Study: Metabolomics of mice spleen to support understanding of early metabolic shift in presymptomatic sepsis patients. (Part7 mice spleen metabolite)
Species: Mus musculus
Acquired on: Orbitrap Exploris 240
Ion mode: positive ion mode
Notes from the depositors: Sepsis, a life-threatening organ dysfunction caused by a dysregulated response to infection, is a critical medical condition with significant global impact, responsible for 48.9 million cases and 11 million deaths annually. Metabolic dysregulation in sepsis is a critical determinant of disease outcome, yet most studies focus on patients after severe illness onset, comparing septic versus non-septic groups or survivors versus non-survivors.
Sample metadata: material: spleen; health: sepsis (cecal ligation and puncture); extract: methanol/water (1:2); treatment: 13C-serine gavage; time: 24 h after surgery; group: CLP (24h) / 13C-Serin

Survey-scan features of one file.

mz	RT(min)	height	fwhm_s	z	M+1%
556.442	11.11	8.9e5	5	1	29
864.525	11.12	4.1e5	6	1	58
512.416	11.14	1.1e6	5	1	30
820.500	11.17	4.5e5	6	1	61
275.258	11.18	2.1e6	5	1	17
468.389	11.18	1.2e6	5	1	28
292.285	11.19	3.3e5	5	-	-
654.332	11.20	1.7e6	6	1	36
677.335	11.20	1.5e6	114	1	29
424.363	11.20	1.4e6	5	1	29
659.287	11.20	3.3e5	6	-	-
380.337	11.21	8.8e5	5	1	19
363.310	11.21	5.8e5	5	1	18
776.473	11.21	4.2e5	5	1	53
319.284	11.22	9.0e5	5	1	23
336.311	11.22	6.7e5	5	1	21
732.447	11.27	3.5e5	7	1	66
683.294	11.28	6.6e5	112	-	-
269.248	11.28	3.8e5	7	-	-
688.420	11.29	3.6e5	6	1	43
699.267	11.30	3.1e5	91	-	-
746.563	11.39	3.0e5	8	1	43
702.536	11.45	4.4e5	9	1	39
658.510	11.46	5.8e5	8	1	42
553.408	11.47	5.2e5	26	1	32
614.484	11.50	7.5e5	9	1	34
570.458	11.54	8.4e5	9	1	32
526.431	11.57	9.1e5	8	1	31
482.405	11.59	8.0e5	9	1	27
438.379	11.63	5.7e5	9	-	-
255.232	11.65	4.2e5	7	1	18
315.253	11.68	4.7e5	5	-	-
371.315	11.73	1.2e6	12	1	27
554.176	11.76	6.7e5	5	1	47
371.101	11.76	3.4e5	5	1	31
490.426	11.78	4.3e5	118	1	40
658.510	11.79	5.2e5	7	1	41
614.484	11.81	6.5e5	9	1	36
430.389	11.84	6.5e5	7	1	31
570.458	11.86	7.8e5	8	1	30
440.410	11.91	1.1e6	5	1	33
438.379	11.97	5.9e5	7	-	-
300.290	12.00	3.6e5	7	1	22
278.245	12.19	8.3e5	5	1	20
479.371	12.36	3.2e5	34	1	35
353.266	12.41	1.0e6	8	1	21
331.284	12.41	4.7e5	7	1	21
313.274	12.41	3.8e5	9	1	21
438.379	12.41	3.0e5	7	-	-
87.083	12.50	7.0e5	3	-	-
584.473	12.75	3.8e5	13	-	-
540.447	12.81	4.3e5	13	1	32
87.082	12.83	5.8e5	3	-	-
496.421	12.87	4.3e5	13	1	28
282.279	12.92	1.2e6	7	1	17
452.395	12.92	3.4e5	13	1	30
304.261	12.93	3.2e5	7	-	-
348.311	13.01	2.1e6	7	1	20
362.326	13.01	6.3e5	6	1	21
374.307	13.01	3.3e5	6	-	-
369.240	13.02	1.8e6	6	1	19
683.544	13.02	6.1e5	5	1	45
239.237	13.02	3.8e5	7	1	17
649.303	14.03	3.2e5	51	-	-
654.259	14.04	5.8e5	47	-	-
87.083	14.29	3.2e5	5	-	-
312.326	14.64	3.0e6	15	1	21
628.195	14.91	3.4e5	7	1	53
